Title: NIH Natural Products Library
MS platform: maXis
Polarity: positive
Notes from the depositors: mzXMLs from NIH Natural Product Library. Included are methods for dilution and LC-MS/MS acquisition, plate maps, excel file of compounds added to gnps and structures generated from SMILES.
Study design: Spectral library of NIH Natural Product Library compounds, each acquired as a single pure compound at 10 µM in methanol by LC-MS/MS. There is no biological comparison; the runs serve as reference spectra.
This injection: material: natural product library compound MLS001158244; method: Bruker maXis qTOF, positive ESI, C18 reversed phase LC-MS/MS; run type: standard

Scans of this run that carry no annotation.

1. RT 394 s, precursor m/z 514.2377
<pre>
	342.2632; 100%
	230.1365; 62%
	174.0723; 47%
	286.1985; 40%
	172.1314; 28%
	228.1934; 26%
	402.2797; 23%
	399.3138; 19%
	398.3191; 19%
	158.1128; 18%
	153.0925; 17%
	193.7777; 16%
	377.2555; 15%
	125.1098; 14%
	290.1581; 14%
	343.2679; 14%
	102.0561; 14%
	371.1762; 14%
	116.0738; 13%
	159.1125; 13%
	285.1552; 13%
	103.0568; 13%
	456.2249; 13%
	230.1776; 13%
	287.2039; 13%
	202.8640; 13%
	344.2844; 13%
	175.0796; 12%
	132.0695; 12%
	336.0545; 12%
	156.0867; 11%
	282.8810; 11%
	288.1948; 11%
	305.2667; 11%
	341.6894; 11%
	400.2609; 11%
</pre>

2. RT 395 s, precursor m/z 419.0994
<pre>
	247.0954; 100%
	373.2343; 73%
	321.1620; 70%
	106.0708; 65%
	179.1041; 64%
	293.1830; 64%
	143.0789; 62%
	327.2038; 62%
	359.2109; 62%
	225.1057; 59%
	97.0629; 57%
	127.1483; 54%
	156.0668; 54%
	186.8316; 54%
	342.2120; 52%
	221.0570; 51%
	211.0640; 45%
	233.0642; 45%
	307.1160; 45%
	219.2025; 44%
	304.7314; 38%
	309.2614; 38%
	327.1678; 35%
	333.1238; 29%
	308.1074; 25%
	129.9872; 16%
	377.9265; 7%
</pre>

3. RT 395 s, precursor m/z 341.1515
<pre>
	169.0852; 100%
	136.0793; 68%
	159.9067; 63%
	240.2345; 63%
	128.1421; 58%
	245.0585; 56%
	225.1563; 55%
	156.9656; 54%
	143.9276; 53%
	221.0183; 53%
	339.0307; 37%
	300.1520; 27%
</pre>

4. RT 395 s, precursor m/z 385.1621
<pre>
	181.0477; 100%
	109.0640; 72%
	119.0821; 46%
	249.2701; 43%
	199.0606; 42%
	307.8487; 36%
	153.0537; 35%
	165.0898; 35%
	228.1106; 34%
	183.0530; 34%
	282.9511; 32%
	309.1983; 32%
	324.3369; 31%
	135.0507; 30%
	125.0585; 26%
	169.0981; 26%
	141.1310; 26%
	280.9026; 18%
</pre>

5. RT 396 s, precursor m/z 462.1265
<pre>
	181.1239; 100%
	208.1325; 92%
	350.1568; 87%
	344.1844; 68%
	226.1471; 61%
	400.2368; 60%
	290.1294; 56%
	248.1268; 55%
	169.0955; 52%
	163.1103; 51%
	202.1232; 51%
	171.1229; 44%
	177.1238; 44%
	177.0893; 44%
	211.0812; 44%
	290.1712; 44%
	190.1189; 43%
	176.1081; 42%
	208.1622; 41%
	253.1248; 41%
	120.0396; 40%
	266.1344; 40%
	123.0810; 40%
	208.0674; 40%
	175.1051; 39%
	460.2528; 39%
	193.1409; 38%
	220.1168; 38%
	209.1314; 37%
	250.1255; 37%
	348.8786; 37%
	130.0779; 36%
	172.0014; 36%
	230.1173; 36%
	261.1063; 36%
	291.1335; 36%
</pre>

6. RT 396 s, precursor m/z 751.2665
<pre>
	710.3801; 100%
	460.2464; 58%
	463.2959; 53%
	709.3710; 53%
	397.2401; 50%
	711.3761; 50%
	462.3111; 42%
	231.1205; 41%
	309.1981; 38%
	479.2516; 37%
	481.1095; 37%
	437.2408; 36%
	516.9301; 36%
	712.3857; 35%
	163.1063; 34%
	149.1484; 33%
	273.2104; 33%
	373.2033; 33%
	696.3413; 33%
	693.3572; 32%
	142.8647; 31%
	184.9726; 31%
	298.9257; 31%
	260.8169; 30%
	331.1286; 30%
	333.0691; 30%
	371.8242; 30%
	375.2901; 30%
	572.9580; 30%
	515.2481; 29%
	173.1283; 28%
	291.2299; 28%
	654.8926; 28%
	721.9076; 28%
	748.3104; 28%
	514.2818; 27%
</pre>

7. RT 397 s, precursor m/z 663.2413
<pre>
	184.8829; 100%
	297.2386; 96%
	309.1486; 77%
	526.6310; 76%
	309.2065; 75%
	177.8553; 72%
	460.1047; 72%
	573.6241; 69%
	224.0970; 63%
	516.1693; 63%
	270.0085; 62%
	147.0892; 61%
	339.2318; 61%
	446.8224; 61%
	481.2505; 61%
	461.1299; 59%
	395.3336; 58%
	533.9319; 58%
	642.4572; 58%
	660.8540; 58%
	298.2339; 56%
	482.2633; 56%
	610.6454; 56%
	146.9999; 54%
	190.1648; 54%
	445.0782; 54%
	496.2744; 54%
	641.9982; 54%
	133.0890; 52%
	457.3893; 52%
	529.2101; 52%
	559.0128; 52%
	610.2569; 52%
	204.0985; 51%
	208.1302; 51%
	316.2154; 51%
</pre>

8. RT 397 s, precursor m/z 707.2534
<pre>
	434.9209; 100%
	132.1493; 90%
	402.2732; 78%
	158.1069; 73%
	200.1456; 72%
	541.7278; 70%
	598.6746; 68%
	357.1571; 67%
	406.2590; 67%
	494.2856; 67%
	517.1464; 65%
	568.4922; 65%
	629.3429; 63%
	262.0393; 60%
	438.1895; 58%
	521.1325; 58%
	362.2189; 57%
	321.0292; 55%
	372.1660; 55%
	526.2656; 55%
	670.8739; 55%
	691.2445; 55%
	346.2028; 53%
	580.0870; 53%
	309.2011; 52%
	456.1515; 52%
	521.7233; 52%
	617.0114; 52%
	377.1734; 50%
	389.2589; 50%
	516.2597; 50%
	561.3115; 50%
	585.2756; 50%
	389.9543; 48%
	179.0597; 47%
	358.1433; 47%
</pre>

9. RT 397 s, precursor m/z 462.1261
<pre>
	181.1221; 100%
	248.1277; 68%
	402.2555; 56%
	403.2678; 45%
	230.1155; 41%
	167.0851; 38%
	405.2286; 35%
	164.1983; 34%
	290.1639; 33%
	216.8363; 32%
	400.2335; 32%
	144.0755; 32%
	227.0923; 31%
	459.3451; 31%
	204.9752; 30%
	208.1372; 30%
	344.1395; 30%
	130.9759; 29%
	403.2420; 28%
	157.1012; 27%
	196.1310; 27%
	264.0762; 27%
	175.1003; 27%
	248.1617; 27%
	291.1275; 27%
	350.1458; 27%
	350.1133; 26%
	147.1147; 25%
	151.1112; 25%
	344.1787; 25%
	182.1332; 25%
	202.1285; 24%
	460.2533; 24%
	174.1273; 24%
	246.1435; 24%
	342.2333; 24%
</pre>

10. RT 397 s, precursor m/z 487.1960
<pre>
	128.9529; 100%
	129.9869; 86%
	485.2693; 84%
	296.0930; 82%
	139.0366; 79%
	365.1795; 75%
	420.0537; 74%
	260.8357; 63%
	154.0466; 61%
	487.1959; 61%
	175.1161; 60%
	401.1603; 53%
	419.1567; 53%
	485.4140; 53%
	251.1239; 49%
	258.1784; 49%
	365.1491; 40%
	470.1359; 39%
	485.3351; 37%
	352.1720; 35%
	482.5329; 23%
	140.1559; 9%
</pre>

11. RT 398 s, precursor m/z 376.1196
<pre>
	109.1005; 100%
	136.1138; 84%
	265.1275; 83%
	204.0946; 71%
	316.2236; 66%
	125.0537; 50%
	136.9277; 50%
	99.0413; 47%
	134.0873; 47%
	182.1247; 46%
	254.0560; 46%
	137.0900; 45%
	373.3716; 45%
	205.0956; 43%
	284.2644; 43%
	164.1045; 41%
	285.1543; 41%
	119.0818; 39%
	143.0119; 39%
	255.2725; 38%
	264.1208; 38%
	291.2224; 38%
	155.1056; 36%
	262.1616; 36%
	233.1395; 35%
	333.1555; 35%
	337.2074; 35%
	145.0997; 33%
	156.1807; 33%
	238.0640; 32%
	143.0785; 31%
	109.0823; 30%
	137.1234; 30%
	315.2992; 28%
	105.0562; 27%
	317.2176; 26%
</pre>

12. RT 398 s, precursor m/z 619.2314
<pre>
	360.1874; 100%
	362.2073; 93%
	560.3355; 90%
	172.1211; 85%
	538.5867; 85%
	563.1139; 84%
	136.1091; 82%
	351.2536; 82%
	376.2428; 80%
	437.2368; 80%
	474.7645; 80%
	268.8551; 79%
	291.1997; 79%
	433.2827; 79%
	434.1075; 79%
	174.1454; 75%
	567.7234; 75%
	607.1678; 75%
	615.0646; 75%
	179.1662; 72%
	218.1600; 72%
	182.1140; 71%
	385.7952; 69%
	279.2166; 66%
	559.3230; 66%
	217.0941; 64%
	369.0805; 64%
	378.2520; 64%
	385.4513; 64%
	458.1172; 64%
	205.1062; 62%
	497.3127; 62%
	613.3235; 61%
	613.8806; 61%
	303.3354; 59%
	311.2552; 59%
</pre>

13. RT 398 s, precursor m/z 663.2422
<pre>
	376.2392; 100%
	377.2527; 51%
	249.1973; 26%
	194.9397; 23%
	204.0898; 23%
	422.8687; 23%
	336.2469; 21%
	254.8783; 21%
	377.1781; 21%
	311.2411; 20%
	227.9448; 19%
	490.7605; 19%
	209.8997; 18%
	393.3335; 18%
	600.3458; 18%
	169.0822; 18%
	452.1473; 18%
	433.2205; 18%
	481.2350; 17%
	312.2778; 16%
	384.1433; 16%
	131.0715; 16%
	220.2256; 16%
	316.2082; 16%
	661.6725; 16%
	107.9627; 15%
	309.1624; 15%
	375.9836; 15%
	438.8602; 15%
	439.2105; 15%
	606.1090; 15%
	133.0866; 15%
	585.3283; 15%
	480.0569; 15%
	494.6792; 15%
	556.2254; 15%
</pre>

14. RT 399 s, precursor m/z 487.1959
<pre>
	334.0425; 100%
	301.2971; 83%
	361.0643; 80%
	303.2314; 78%
	313.9189; 78%
	399.1654; 78%
	95.0845; 75%
	237.1450; 71%
	371.1559; 71%
	405.6532; 70%
	150.0585; 66%
	359.8136; 64%
	437.1940; 64%
	133.0683; 63%
	456.8146; 61%
	229.0851; 59%
	389.3412; 59%
	213.1388; 56%
	161.0510; 54%
	378.1827; 54%
	401.1720; 54%
	426.2643; 54%
	463.1706; 51%
	367.2093; 49%
	419.1809; 47%
	443.8065; 44%
	485.3479; 44%
	477.2701; 41%
	347.2032; 39%
	268.2517; 37%
	419.1443; 37%
	451.4408; 34%
	456.1172; 34%
	209.7786; 27%
	399.2528; 24%
	427.5185; 20%
</pre>

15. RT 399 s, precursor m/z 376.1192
<pre>
	264.1233; 100%
	218.9695; 89%
	202.1104; 86%
	136.1113; 80%
	204.0981; 80%
	164.1095; 75%
	182.1116; 75%
	126.9776; 73%
	148.9661; 73%
	204.1699; 73%
	255.2291; 70%
	103.0385; 64%
	205.1037; 64%
	244.8964; 62%
	245.2609; 57%
	155.1084; 55%
	168.9738; 55%
	263.8599; 54%
	109.0950; 52%
	316.2406; 46%
	143.0812; 20%
	155.1703; 9%
	257.8936; 9%
</pre>

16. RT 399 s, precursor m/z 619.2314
<pre>
	180.2177; 100%
	437.2255; 97%
	437.4779; 95%
	134.0901; 93%
	453.1093; 85%
	571.5104; 85%
	376.2406; 83%
	300.1588; 82%
	360.3393; 80%
	292.1544; 78%
	617.4374; 78%
	267.1548; 75%
	335.2665; 75%
	461.0365; 75%
	393.6738; 73%
	518.2249; 70%
	309.3450; 68%
	158.9843; 67%
	344.9195; 67%
	440.7895; 67%
	457.0027; 67%
	507.9193; 67%
	577.2678; 67%
	601.5813; 67%
	541.2562; 65%
	230.9238; 63%
	350.8665; 63%
	395.2273; 63%
	452.4825; 63%
	579.3306; 63%
	585.5510; 63%
	344.1769; 62%
	482.4374; 62%
	355.2703; 60%
	451.0443; 60%
	496.5810; 60%
</pre>

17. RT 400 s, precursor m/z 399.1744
<pre>
	141.0529; 100%
	95.0886; 98%
	107.0837; 95%
	149.0973; 81%
	190.0224; 78%
	287.1311; 75%
	219.0137; 73%
	367.9351; 66%
	268.8034; 64%
	283.2591; 59%
	300.2657; 59%
	284.3018; 56%
	113.0932; 47%
	281.7972; 47%
	296.2852; 46%
	206.9005; 44%
	149.1289; 42%
	312.2503; 41%
	371.4442; 8%
</pre>

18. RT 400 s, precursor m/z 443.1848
<pre>
	174.0145; 100%
	122.0981; 98%
	162.1240; 98%
	261.8882; 98%
	193.0468; 96%
	139.0743; 91%
	395.1205; 87%
	194.9512; 85%
	418.7214; 85%
	145.0999; 83%
	192.9417; 79%
	358.0233; 79%
	130.0733; 77%
	429.1299; 77%
	241.1731; 74%
	331.2046; 70%
	433.9756; 70%
	272.1486; 68%
	311.2909; 68%
	357.1501; 68%
	182.1197; 66%
	120.0788; 64%
	227.0536; 64%
	259.1064; 45%
	246.7656; 38%
	261.2123; 36%
	203.9538; 21%
	419.1655; 21%
</pre>

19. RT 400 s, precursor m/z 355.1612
<pre>
	136.1153; 100%
	182.1208; 88%
	109.0658; 76%
	110.0679; 75%
	254.8661; 68%
	143.0883; 66%
	120.0810; 65%
	131.0877; 65%
	153.0923; 65%
	164.1063; 60%
	199.1054; 56%
	155.1059; 53%
	163.8824; 51%
	339.1772; 49%
	200.1205; 37%
	192.9058; 19%
	302.8440; 7%
</pre>

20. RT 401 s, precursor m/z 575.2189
<pre>
	516.3320; 100%
	393.2098; 96%
	456.2380; 88%
	414.2260; 84%
	392.1045; 82%
	133.0940; 78%
	196.0341; 78%
	292.1278; 76%
	321.2372; 75%
	487.5271; 75%
	441.6976; 74%
	423.3289; 72%
	317.2118; 71%
	409.1941; 71%
	169.8809; 69%
	267.7869; 69%
	271.1487; 69%
	452.1406; 69%
	516.7454; 69%
	419.8185; 65%
	423.9064; 65%
	456.1190; 65%
	571.4449; 65%
	573.4164; 65%
	238.9379; 63%
	496.1297; 63%
	295.1803; 62%
	296.0118; 62%
	508.3240; 62%
	209.0767; 60%
	293.1662; 60%
	347.1427; 60%
	347.7129; 60%
	496.0987; 60%
	514.0976; 60%
	371.1739; 59%
</pre>

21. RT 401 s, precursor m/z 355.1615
<pre>
	184.8917; 100%
	160.0832; 94%
	164.1045; 90%
	101.0383; 86%
	118.0658; 71%
	296.2961; 71%
	165.0671; 69%
	99.0615; 67%
	283.2899; 63%
	309.1076; 63%
	321.0767; 61%
	198.2558; 57%
	277.1529; 53%
	211.1134; 45%
</pre>

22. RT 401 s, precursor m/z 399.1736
<pre>
	389.1778; 100%
	362.2618; 77%
	138.9971; 70%
	350.7665; 67%
	146.9594; 65%
	283.2710; 65%
	176.9810; 62%
	311.2915; 62%
	155.0021; 58%
	362.3641; 57%
	394.9868; 52%
	175.0376; 48%
	342.1682; 47%
	152.8907; 45%
	209.2350; 40%
	357.1470; 32%
	289.0370; 28%
	349.9730; 13%
</pre>

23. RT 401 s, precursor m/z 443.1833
<pre>
	263.1658; 100%
	111.0098; 90%
	149.0247; 90%
	208.1338; 88%
	416.7697; 85%
	148.1101; 83%
	203.9229; 83%
	270.9095; 76%
	427.3145; 68%
	441.2919; 66%
	387.4521; 51%
	311.2634; 41%
	321.3621; 27%
</pre>

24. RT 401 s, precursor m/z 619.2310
<pre>
	333.9165; 100%
	289.8666; 85%
	255.2385; 80%
	517.1482; 80%
	224.2467; 78%
	487.3206; 76%
	171.0737; 70%
	220.9303; 70%
	377.1476; 70%
	332.1820; 68%
	548.3277; 68%
	499.3490; 66%
	526.6830; 66%
	265.9596; 64%
	135.0043; 61%
	226.9521; 61%
	259.1165; 61%
	295.1906; 61%
	440.1387; 61%
	179.0683; 58%
	519.2867; 58%
	134.0694; 56%
	465.2093; 56%
	308.1810; 54%
	361.2511; 54%
	449.1746; 54%
	330.8793; 53%
	345.2307; 53%
	545.9999; 53%
	216.1839; 51%
	591.3893; 51%
	617.3299; 51%
	173.0552; 49%
	429.2833; 49%
	617.4288; 49%
	301.2085; 47%
</pre>

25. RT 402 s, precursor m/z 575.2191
<pre>
	516.3364; 100%
	317.2047; 70%
	272.1427; 64%
	385.1794; 60%
	557.9376; 60%
	518.6158; 59%
	537.9332; 59%
	274.1855; 55%
	307.1756; 53%
	311.2635; 53%
	262.1369; 52%
	293.1663; 52%
	503.3420; 52%
	376.2476; 49%
	352.6814; 48%
	371.1650; 48%
	406.2604; 48%
	572.2589; 48%
	572.2970; 48%
	214.9566; 47%
	396.3408; 44%
	511.0201; 44%
	404.1949; 42%
	324.8466; 41%
	393.2167; 41%
	405.2060; 41%
	564.8840; 41%
	151.9668; 40%
	472.3194; 40%
	570.1564; 40%
	519.2777; 38%
	434.1922; 37%
	493.2392; 37%
	497.2964; 37%
	573.3735; 37%
	286.9362; 36%
</pre>

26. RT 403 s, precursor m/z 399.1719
<pre>
	206.1316; 100%
	133.0619; 98%
	114.0989; 87%
	245.0028; 85%
	271.0996; 81%
	272.1460; 81%
	286.2152; 77%
	279.2377; 68%
	287.1351; 68%
	311.2775; 68%
	95.0810; 57%
	104.9771; 51%
	383.0262; 38%
	285.1152; 28%
	393.2720; 23%
</pre>

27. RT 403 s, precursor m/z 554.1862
<pre>
	440.2265; 100%
	234.1566; 98%
	133.0688; 95%
	244.1375; 84%
	148.0762; 79%
	413.2868; 79%
	199.1395; 77%
	95.0888; 75%
	113.1485; 74%
	167.1088; 74%
	270.9751; 72%
	262.1433; 70%
	249.1323; 69%
	549.6522; 69%
	281.1333; 67%
	313.1727; 67%
	551.3380; 67%
	139.0652; 66%
	229.0348; 66%
	551.4044; 66%
	469.3137; 64%
	236.9270; 62%
	503.2125; 62%
	287.1453; 61%
	401.1577; 61%
	447.2869; 61%
	489.2910; 61%
	235.1444; 59%
	185.8835; 57%
	175.1301; 56%
	189.0829; 56%
	370.2607; 56%
	166.0274; 54%
	162.1243; 52%
	420.8755; 52%
	529.3544; 52%
</pre>

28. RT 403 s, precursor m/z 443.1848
<pre>
	145.0979; 100%
	124.1079; 96%
	142.0762; 93%
	155.1335; 82%
	246.8506; 82%
	311.2986; 79%
	220.9329; 77%
	385.1559; 77%
	387.3072; 75%
	322.1225; 74%
	242.8859; 70%
	379.7496; 70%
	172.0644; 63%
	322.7551; 63%
	363.2437; 63%
	257.9581; 56%
	221.0690; 53%
	146.1017; 46%
	441.3798; 46%
	282.3025; 40%
	393.9472; 39%
	282.2156; 33%
	323.2058; 33%
</pre>

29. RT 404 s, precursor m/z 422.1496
<pre>
	250.1443; 100%
	209.1167; 25%
	153.0555; 21%
	132.0558; 20%
	338.1922; 19%
	150.1296; 19%
	145.1001; 18%
	194.9097; 17%
	121.1018; 17%
	153.0949; 17%
	220.2291; 17%
	150.9795; 16%
	210.1188; 16%
	107.0838; 16%
	310.1604; 16%
	167.1112; 15%
	208.1406; 15%
	233.1371; 15%
	267.8256; 15%
	158.0122; 14%
	173.1021; 14%
	135.1213; 13%
	250.1749; 13%
	181.1167; 13%
	208.1938; 13%
	183.0908; 12%
	109.1075; 12%
	251.1434; 11%
	222.1353; 11%
	163.1140; 10%
	147.1233; 10%
	157.0804; 9%
	191.0995; 9%
	161.0792; 8%
	380.2806; 8%
	154.0543; 6%
</pre>

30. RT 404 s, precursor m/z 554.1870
<pre>
	551.6363; 100%
	551.3231; 56%
	313.1811; 55%
	389.2401; 52%
	165.0515; 50%
	324.2438; 50%
	158.9693; 49%
	179.1107; 47%
	187.0846; 47%
	311.2806; 47%
	178.1212; 44%
	174.0829; 42%
	271.1451; 42%
	551.4073; 42%
	188.1342; 41%
	234.1501; 41%
	335.2157; 41%
	160.9908; 40%
	386.1794; 40%
	259.1451; 39%
	298.9086; 39%
	233.0976; 38%
	316.0816; 37%
	261.1321; 35%
	374.9318; 34%
	440.2133; 33%
	278.1442; 32%
	314.1878; 32%
	551.3699; 32%
	248.1214; 31%
	388.2435; 31%
	299.3486; 30%
	398.2166; 29%
	417.2325; 29%
	493.2473; 29%
	400.2607; 28%
</pre>

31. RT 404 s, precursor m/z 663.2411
<pre>
	139.0009; 100%
	105.1381; 91%
	377.2282; 91%
	307.1832; 84%
	404.2045; 60%
	577.5934; 60%
	371.1595; 59%
	640.7243; 55%
	309.1994; 54%
	203.1078; 53%
	366.8062; 53%
	398.8762; 53%
	484.5077; 53%
	322.2686; 52%
	461.3190; 49%
	242.1572; 47%
	184.8901; 45%
	269.8783; 45%
	377.1657; 45%
	375.1977; 44%
	159.1099; 43%
	323.2339; 43%
	430.2070; 43%
	451.1714; 43%
	216.9305; 42%
	605.3269; 42%
	606.3263; 42%
	223.0835; 41%
	312.2646; 41%
	530.1365; 41%
	301.1287; 40%
	439.2153; 40%
	160.1157; 39%
	377.2592; 39%
	505.3079; 39%
	378.2282; 38%
</pre>

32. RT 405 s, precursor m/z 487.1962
<pre>
	220.9469; 100%
	389.2589; 98%
	465.6542; 96%
	308.8337; 91%
	203.0960; 89%
	436.0506; 82%
	149.0606; 80%
	400.2280; 76%
	350.1654; 73%
	168.1183; 71%
	197.9106; 69%
	348.0532; 69%
	404.2196; 69%
	259.1541; 67%
	343.2244; 67%
	178.0863; 65%
	378.2139; 65%
	485.1027; 65%
	352.0674; 64%
	305.1617; 58%
	226.8824; 56%
	295.2203; 56%
	474.1362; 55%
	145.1021; 49%
	470.1790; 45%
	477.4791; 36%
	481.2659; 33%
</pre>

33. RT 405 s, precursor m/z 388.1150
<pre>
	176.1057; 100%
	148.1109; 86%
	276.1218; 62%
	167.1057; 58%
	216.1011; 50%
	125.0583; 41%
	131.0989; 41%
	135.0756; 35%
	212.1336; 31%
	151.0672; 31%
	296.3191; 29%
	327.2318; 28%
	338.3928; 28%
	328.2264; 27%
	108.0764; 26%
	194.0156; 26%
	114.1432; 25%
	139.1070; 25%
	150.0976; 25%
	277.1157; 25%
	166.1217; 25%
	278.1602; 25%
	111.0409; 24%
	121.1015; 24%
	277.1818; 24%
	329.2330; 24%
	131.0807; 23%
	134.1001; 23%
	177.1076; 22%
	194.1125; 22%
	105.0747; 21%
	246.0779; 21%
	361.2347; 21%
	183.0823; 20%
	195.1177; 20%
	241.1418; 20%
</pre>

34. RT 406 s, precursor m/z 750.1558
<pre>
	388.2440; 100%
	389.2459; 27%
	709.3759; 18%
	194.1176; 9%
	276.1201; 8%
	710.3835; 8%
	711.3784; 6%
	385.1729; 6%
	277.1281; 5%
	696.3524; 4%
	694.3527; 4%
	295.2101; 4%
	390.2404; 4%
	133.0986; 4%
	159.9139; 4%
	232.1924; 3%
	242.0421; 3%
	463.9121; 3%
	486.8621; 3%
	693.3441; 3%
	747.3947; 3%
	354.1768; 3%
	134.1012; 3%
	674.6838; 3%
	136.1185; 3%
	321.0578; 3%
	364.7955; 3%
	631.4236; 3%
	487.1915; 3%
	130.0684; 3%
	328.2143; 3%
	548.6475; 3%
	709.4446; 3%
	351.0785; 3%
	402.1655; 3%
	149.0947; 3%
</pre>

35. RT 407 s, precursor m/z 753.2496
<pre>
	388.2439; 100%
	389.2452; 29%
	276.1183; 11%
	194.1163; 10%
	709.3712; 7%
	390.2526; 6%
	176.1042; 5%
	216.1026; 3%
	385.1737; 3%
	134.0959; 2%
	391.2801; 2%
	711.3746; 2%
	710.3812; 2%
	712.3764; 2%
	380.9981; 2%
	277.1071; 2%
	401.1802; 2%
	328.2254; 2%
	693.3502; 2%
	695.3166; 2%
	149.0975; 1%
	212.1232; 1%
	391.2513; 1%
	167.1024; 1%
	242.7486; 1%
	369.0693; 1%
	148.1100; 1%
	166.1166; 1%
	219.7681; 1%
	257.7718; 1%
	124.1319; 1%
	385.2600; 1%
	388.0833; 1%
	538.1160; 1%
	248.0645; 1%
	380.3419; 1%
</pre>

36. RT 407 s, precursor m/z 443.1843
<pre>
	169.0435; 100%
	225.9241; 92%
	121.8452; 88%
	124.9648; 86%
	156.9379; 82%
	196.1143; 82%
	121.0665; 76%
	190.1044; 71%
	175.1187; 67%
	105.0461; 65%
	209.1335; 63%
	116.0392; 61%
	325.3264; 57%
	107.0588; 55%
	159.0217; 55%
	158.0944; 49%
	261.1219; 49%
	441.3574; 47%
	440.2250; 37%
	385.1780; 35%
	441.5163; 29%
	438.0062; 27%
	324.9137; 10%
</pre>

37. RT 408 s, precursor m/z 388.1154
<pre>
	176.1070; 100%
	276.1165; 63%
	148.1091; 48%
	194.1187; 41%
	121.0992; 30%
	134.0919; 21%
	216.1035; 20%
	214.1776; 17%
	328.2223; 17%
	111.0419; 16%
	133.0884; 16%
	167.1076; 16%
	169.0720; 14%
	107.0857; 14%
	148.1339; 14%
	213.1245; 13%
	386.3861; 13%
	149.8198; 12%
	167.8837; 12%
	200.1513; 12%
	125.0561; 12%
	297.3311; 12%
	96.0770; 12%
	296.3306; 12%
	159.9770; 11%
	163.0603; 11%
	195.1165; 11%
	116.0607; 11%
	131.0853; 11%
	151.0771; 11%
	169.9946; 11%
	149.0966; 11%
	158.0914; 11%
	234.8355; 10%
	217.1032; 10%
	327.3399; 10%
</pre>

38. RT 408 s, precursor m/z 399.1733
<pre>
	97.0274; 100%
	283.3259; 96%
	217.0936; 88%
	263.0973; 78%
	283.2622; 78%
	260.0810; 76%
	166.9746; 67%
	383.2666; 67%
	251.0452; 63%
	283.1283; 61%
	111.0451; 57%
	223.0674; 57%
	395.2072; 57%
	396.4521; 57%
	302.2064; 55%
	397.2277; 45%
	313.1263; 37%
	339.2796; 31%
</pre>

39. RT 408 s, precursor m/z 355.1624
<pre>
	183.0974; 100%
	171.9777; 92%
	109.0974; 85%
	264.1410; 85%
	153.0528; 84%
	99.0255; 77%
	95.0826; 69%
	314.3285; 59%
	184.1180; 44%
	326.0269; 44%
	348.9562; 43%
	134.9554; 20%
	222.9069; 18%
	191.9834; 11%
	139.0390; 8%
</pre>

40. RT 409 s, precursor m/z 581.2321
<pre>
	302.2053; 100%
	303.2082; 27%
	301.1417; 16%
	214.1574; 16%
	271.7483; 14%
	246.0908; 13%
	578.4496; 13%
	254.8630; 13%
	305.2436; 12%
	367.2101; 12%
	459.2733; 12%
	222.0966; 11%
	261.1062; 11%
	189.0962; 11%
	226.9577; 11%
	253.0836; 11%
	311.2874; 11%
	130.9783; 10%
	273.0129; 10%
	311.2523; 10%
	379.9854; 10%
	184.9563; 10%
	375.1975; 10%
	305.1308; 10%
	164.9696; 9%
	190.0827; 9%
	364.7846; 9%
	385.1747; 9%
	302.1378; 9%
	320.1637; 9%
	449.1737; 9%
	480.7515; 9%
	279.9526; 9%
	293.1691; 9%
	417.1915; 9%
	308.2014; 8%
</pre>
